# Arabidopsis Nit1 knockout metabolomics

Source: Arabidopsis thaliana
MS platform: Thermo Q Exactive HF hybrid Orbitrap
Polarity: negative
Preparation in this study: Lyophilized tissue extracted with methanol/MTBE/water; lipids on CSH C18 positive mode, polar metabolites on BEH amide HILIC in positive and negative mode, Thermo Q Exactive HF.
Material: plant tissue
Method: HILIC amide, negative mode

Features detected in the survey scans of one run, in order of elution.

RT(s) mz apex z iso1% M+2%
549 147.029 2.0e6 - - -
549 225.004 1.1e6 - - -
549 111.008 5.9e5 - - -
549 314.038 4.0e5 - - -
549 353.018 3.6e5 - - -
549 438.021 2.9e5 - - -
549 75.007 2.4e5 - - -
549 208.054 2.1e5 - - -
550 307.115 9.8e5 - - -
550 143.975 2.8e5 - - -
550 88.987 2.4e5 - - -
550 132.002 7.5e5 - - -
551 548.184 2.1e6 1 19 -
551 262.057 8.5e5 1 9 -
551 297.083 4.5e5 1 6 -
551 189.051 4.0e5 - - -
552 461.152 1.3e6 1 14 -
552 478.142 1.2e6 1 17 -
552 254.070 9.1e5 1 10 -
552 152.001 3.3e5 - - -
552 499.131 2.6e5 - - -
552 275.089 2.3e5 - - -
552 415.146 2.2e5 - - -
553 274.105 6.0e5 - - -
553 182.012 3.5e6 1 3 4
553 236.023 2.7e6 1 8 4
553 217.007 1.5e6 1 10 -
553 207.014 1.4e6 1 6 -
553 192.022 8.0e5 1 21 -
553 233.078 4.5e5 - - -
553 271.049 4.4e5 1 7 -
553 96.968 3.1e5 - - -
553 173.008 2.7e5 - - -
553 172.061 7.5e5 1 10 -
553 146.965 6.8e5 - - -
553 387.057 2.5e5 - - -
554 358.056 2.6e5 1 9 51
554 88.039 2.0e6 - - -
555 91.002 1.9e6 1 3 -
555 154.061 6.0e5 - - -
555 112.984 5.0e5 - - -
555 473.152 2.5e5 - - -
556 135.048 3.1e6 - - -
556 133.008 3.8e5 - - -
558 128.034 2.4e6 - - -
558 245.054 9.6e5 - - -
558 112.984 5.5e5 - - -
558 89.023 5.4e5 - - -
558 217.991 3.9e5 - - -
558 133.007 3.9e5 - - -
558 132.985 3.6e5 - - -
558 217.057 3.3e5 - - -
558 133.042 3.2e5 1 9 -
559 168.042 1.8e6 1 5 -
559 146.965 1.3e6 - - -
559 96.968 5.3e5 - - -
559 318.077 4.1e5 - - -
560 219.062 7.5e5 1 7 -
560 191.067 2.9e5 - - -
560 168.077 2.5e5 - - -
560 133.040 2.4e5 - - -
561 474.147 1.8e6 1 18 4
561 439.086 6.9e5 1 14 -
561 475.131 5.4e5 1 18 -
561 496.179 3.5e5 1 19 -
561 455.102 3.0e5 - - -
562 377.086 6.4e5 1 14 30
562 537.168 4.6e5 1 20 -
562 507.157 3.5e5 1 17 -
562 300.049 3.0e5 - - -
562 570.181 2.4e5 1 17 -
562 431.104 2.4e5 - - -
562 112.984 6.2e5 - - -
562 133.019 2.8e5 - - -
562 587.172 2.8e5 1 25 -
562 293.045 2.8e5 1 28 -
562 355.088 2.4e5 - - -
563 96.968 5.4e5 - - -
564 131.082 1.6e6 1 5 -
564 236.100 8.1e5 - - -
564 217.007 7.7e5 - - -
564 584.324 3.5e5 1 21 58
564 347.216 3.3e5 - - -
564 241.092 3.2e5 - - -
564 174.101 2.9e5 - - -
564 299.096 2.6e5 - - -
564 410.212 2.2e5 1 9 39
564 356.171 2.2e5 - - -
565 258.082 2.4e5 - - -
565 133.032 4.2e5 - - -
566 133.042 2.4e5 - - -
566 245.054 6.5e5 - - -
566 101.023 5.7e5 - - -
566 207.014 5.7e5 1 7 -
566 132.986 2.6e5 - - -
566 133.007 2.6e5 - - -
567 91.002 1.9e6 - - -
567 549.168 8.0e5 1 20 5
567 566.158 1.1e6 1 22 5
568 171.040 2.4e5 - - -
569 145.097 1.5e6 1 6 -
570 241.012 7.5e5 1 8 -
570 96.968 4.7e5 - - -
571 259.023 2.7e6 1 6 2
571 334.126 4.0e5 1 13 -
571 344.000 2.3e5 - - -
571 131.081 2.2e5 1 13 -
572 135.048 5.0e5 - - -
572 273.038 4.3e5 - - -
572 88.039 3.4e5 - - -
572 133.041 2.4e5 - - -
572 131.082 4.4e5 1 7 -
572 100.932 2.7e5 - - -
573 201.088 2.7e5 - - -
574 217.991 1.1e6 - - -
574 101.023 5.0e5 - - -
574 280.029 2.9e5 1 12 -
574 225.004 2.9e5 1 11 -
574 351.141 2.5e5 - - -
575 112.984 6.9e5 - - -
575 566.158 3.0e5 1 20 -
577 433.122 2.8e5 1 19 -
578 258.039 1.2e6 1 7 -
578 250.018 2.7e5 - - -
579 342.088 8.9e5 1 14 4
579 404.105 1.8e6 1 12 3
579 387.115 5.6e5 1 13 -
579 100.932 2.5e5 - - -
579 341.109 2.1e5 - - -
579 536.147 3.3e5 1 20 -
580 276.988 7.8e5 1 5 -
580 260.089 3.4e5 1 11 -
581 566.158 3.3e5 1 24 -
581 419.107 2.6e5 1 17 10
581 259.023 8.0e5 - - -
581 254.015 5.4e5 - - -
581 245.895 4.5e5 - - -
581 100.932 3.1e5 - - -
581 289.033 2.8e5 1 11 -
581 248.922 2.8e5 - - -
582 243.899 1.2e6 - - -
582 96.968 2.5e5 - - -
583 134.016 7.8e5 - - -
583 101.023 5.4e5 1 5 -
583 112.984 5.8e5 - - -
585 422.088 9.4e5 1 15 4
586 100.932 2.8e5 - - -
586 89.023 2.5e5 - - -
586 418.084 1.2e6 1 14 4
586 174.955 3.4e5 - - -
586 440.066 2.3e5 1 14 -
586 500.102 2.9e6 1 19 8
586 325.078 5.7e5 - - -
587 89.023 2.1e5 - - -
587 100.932 4.9e5 - - -
587 148.968 2.0e5 - - -
589 128.034 1.5e6 - - -
589 72.995 3.5e5 - - -
589 156.558 3.4e5 - - -
589 161.453 3.3e5 - - -
589 68.239 2.5e6 - - -
589 102.987 1.1e6 - - -
589 472.925 9.1e5 - - -
589 147.973 7.2e5 - - -
589 68.739 7.0e5 - - -
589 68.490 6.0e5 - - -
589 730.881 4.6e5 - - -
589 148.949 4.3e5 - - -
589 96.735 4.0e5 - - -
589 160.967 3.3e5 - - -
589 728.882 3.3e5 - - -
589 87.993 3.1e5 - - -
589 71.998 3.1e5 - - -
589 588.904 2.8e5 - - -
589 359.945 2.5e5 - - -
589 70.997 2.2e6 - - -
589 68.241 1.3e6 - - -
589 614.901 1.2e6 - - -
589 616.900 1.2e6 1 55 33
589 615.902 9.0e5 - - -
589 473.926 5.1e5 - - -
589 586.906 3.9e5 - - -
589 326.997 3.5e5 - - -
589 160.939 3.2e5 - - -
590 86.993 1.6e6 - - -
590 401.034 9.3e5 - - -
590 274.950 7.8e5 - - -
590 515.014 7.5e5 - - -
590 162.979 6.4e5 - - -
590 474.923 6.3e5 1 27 -
590 447.040 4.1e5 - - -
590 246.961 1.2e6 - - -
590 259.023 1.0e6 - - -
590 161.983 5.2e5 - - -
590 587.907 3.3e5 - - -
590 160.937 3.0e5 - - -
590 159.941 2.8e5 - - -
591 272.879 1.1e6 1 30 -
591 131.986 5.0e5 - - -
591 116.992 4.7e5 - - -
591 158.428 4.3e5 - - -
591 159.529 4.1e5 - - -
591 729.882 4.0e5 - - -
591 161.456 3.4e5 - - -
591 156.556 3.1e5 - - -
591 274.202 2.0e5 - - -
591 161.979 1.6e6 - - -
591 272.937 5.3e5 - - -
591 275.041 2.7e5 - - -
592 158.985 2.6e6 - - -
592 70.997 2.0e6 - - -
592 272.977 1.7e6 - - -
592 276.961 1.4e6 - - -
592 303.912 5.6e5 - - -
592 68.740 4.1e5 - - -
592 277.957 3.3e5 - - -
592 161.013 2.8e5 - - -
592 158.990 6.0e5 - - -
592 358.945 4.4e5 - - -
592 131.978 6.2e5 - - -
592 391.937 3.2e5 - - -
592 274.943 3.1e5 - - -
592 731.881 2.7e5 - - -
592 159.531 2.7e5 - - -
592 360.941 2.6e5 - - -
592 290.040 2.5e5 - - -
592 189.931 2.5e5 - - -
593 115.991 6.3e5 - - -
593 88.990 2.5e5 - - -
593 132.922 2.2e5 - - -
594 263.931 3.2e5 - - -
594 262.955 2.3e5 - - -
594 158.960 2.1e5 - - -
595 115.988 3.2e6 - - -
595 226.966 2.6e5 - - -
596 403.930 1.6e6 1 34 40
596 91.002 1.5e6 - - -
596 262.930 1.2e6 - - -
596 293.944 9.3e5 - - -
596 261.954 7.5e5 - - -
596 264.927 6.7e5 1 22 -
596 72.487 5.7e5 - - -
596 517.910 3.5e5 - - -
596 401.053 2.7e5 - - -
596 175.964 2.3e5 - - -
596 518.912 2.8e5 - - -
596 263.951 2.5e5 - - -
596 519.909 2.3e5 - - -
596 96.959 2.3e5 - - -
597 116.985 1.9e6 - - -
597 131.978 4.1e5 - - -
598 100.932 5.4e5 - - -
598 70.997 6.8e5 - - -
598 418.043 3.2e5 - - -
598 235.926 2.5e5 - - -
598 116.927 2.4e5 - - -
599 606.075 2.4e5 - - -
600 284.125 2.4e5 - - -
601 302.136 2.1e6 1 12 -
601 279.920 9.0e5 1 24 59
601 148.968 7.5e5 1 8 15
601 165.939 6.1e5 1 14 42
601 133.013 5.3e5 - - -
601 324.105 3.5e5 1 28 -
601 112.936 3.0e5 - - -
601 164.963 2.4e5 - - -
601 278.944 2.1e5 - - -
602 100.932 6.5e5 - - -
602 223.912 3.4e5 - - -
603 310.934 2.5e5 - - -
603 91.002 1.9e6 - - -
603 184.927 4.6e5 - - -
603 323.930 5.1e5 1 29 30
603 209.939 2.6e5 - - -
604 173.925 2.8e5 - - -
604 112.984 4.6e5 - - -
605 130.983 9.0e5 - - -
605 128.034 1.6e6 - - -
605 213.883 1.0e6 - - -
605 254.015 4.4e5 1 10 -
605 186.863 3.0e5 - - -
605 182.929 9.6e5 - - -
605 101.023 5.4e5 - - -
605 132.029 2.5e5 - - -
606 214.880 1.4e6 - - -
606 240.902 1.3e6 - - -
606 241.899 1.0e6 - - -
606 187.860 6.0e5 - - -
606 133.013 5.7e5 - - -
606 197.852 5.3e5 - - -
606 243.899 4.7e5 - - -
606 189.857 4.1e5 - - -
606 195.855 4.0e5 - - -
606 216.876 3.6e5 - - -
606 215.880 3.6e5 - - -
606 164.934 2.8e5 - - -
606 199.849 2.8e5 - - -
606 165.040 2.4e5 - - -
606 170.832 2.4e5 - - -
607 224.909 3.2e5 - - -
607 208.936 3.3e6 - - -
607 100.932 4.7e5 - - -
607 305.927 1.6e6 - - -
607 129.935 2.4e5 - - -
608 96.959 2.1e6 - - -
608 319.890 2.2e5 - - -
609 174.945 2.7e6 - - -
609 174.962 2.7e6 - - -
609 182.945 9.5e5 - - -
609 174.969 7.4e5 - - -
609 86.975 6.2e5 - - -
609 420.892 2.7e5 - - -
609 176.951 2.9e6 - - -
609 629.810 2.0e6 1 16 26
609 418.895 1.9e6 - - -
609 289.938 1.0e6 - - -
609 312.904 8.4e5 - - -
609 177.951 7.9e5 - - -
609 581.821 5.2e5 - - -
609 177.817 4.8e5 - - -
609 548.853 4.6e5 - - -
609 452.866 2.4e5 - - -
610 694.789 3.1e6 1 14 12
610 499.851 2.3e6 1 10 18
610 175.592 8.0e5 - - -
610 174.320 7.9e5 - - -
610 108.718 7.0e5 - - -
610 565.332 6.4e5 - - -
610 62.759 5.6e5 - - -
610 442.862 4.5e5 - - -
610 164.926 3.9e5 - - -
610 108.720 3.6e5 - - -
610 306.381 3.5e5 - - -
610 695.291 2.8e5 - - -
610 568.824 1.2e6 - - -
610 630.311 5.6e5 2 58 -
610 130.965 3.2e6 - - -
610 76.228 2.4e6 - - -
610 241.012 1.5e6 - - -
610 76.230 1.2e6 - - -
610 824.748 9.4e5 - - -
610 649.001 6.0e5 - - -
610 500.353 5.1e5 - - -
610 150.953 5.1e5 - - -
610 388.976 4.7e5 - - -
610 175.594 4.0e5 - - -
610 177.963 2.7e5 - - -
610 311.525 2.5e5 - - -
610 437.867 2.4e5 - - -
610 298.511 2.4e5 - - -
611 570.787 2.0e6 - - -
611 118.965 1.8e6 - - -
611 565.048 1.2e6 - - -
611 290.934 8.7e5 - - -
611 502.830 7.2e5 - - -
611 325.897 5.8e5 - - -
611 172.161 5.1e5 - - -
611 437.850 4.4e5 - - -
611 700.745 4.0e5 - - -
611 419.896 4.0e5 - - -
611 632.788 3.9e5 - - -
611 314.864 3.4e5 - - -
611 372.901 3.2e5 - - -
611 195.938 3.1e5 - - -
611 697.768 3.0e5 - - -
611 294.885 2.8e5 - - -
611 574.779 2.6e5 - - -
611 451.862 2.8e6 - - -
611 98.955 8.8e5 - - -
611 567.808 6.0e5 - - -
611 278.880 3.8e5 - - -
611 446.785 3.5e5 - - -
611 698.782 3.0e5 - - -
611 182.908 2.4e5 - - -
612 826.745 2.4e5 - - -
612 508.346 2.2e5 - - -
612 177.819 3.1e5 - - -
612 102.970 2.4e5 - - -
613 174.995 1.6e6 - - -
613 305.006 4.5e5 - - -
613 175.968 2.8e5 - - -
613 759.768 4.3e5 - - -
613 242.943 3.0e5 - - -
614 174.948 2.1e6 - - -
614 172.164 2.1e5 - - -
614 128.034 1.1e6 - - -
615 174.912 2.1e6 - - -
616 235.926 4.2e5 - - -
616 222.899 4.2e5 - - -
617 174.915 1.0e6 - - -
617 130.965 1.1e6 - - -
618 174.947 1.1e6 - - -
618 91.002 1.9e6 - - -
619 115.920 2.1e5 - - -
619 158.978 2.7e6 - - -
619 100.932 5.5e5 - - -
620 174.995 4.3e5 - - -
621 174.948 6.5e5 - - -
621 175.000 4.3e5 - - -
622 206.972 8.6e5 - - -
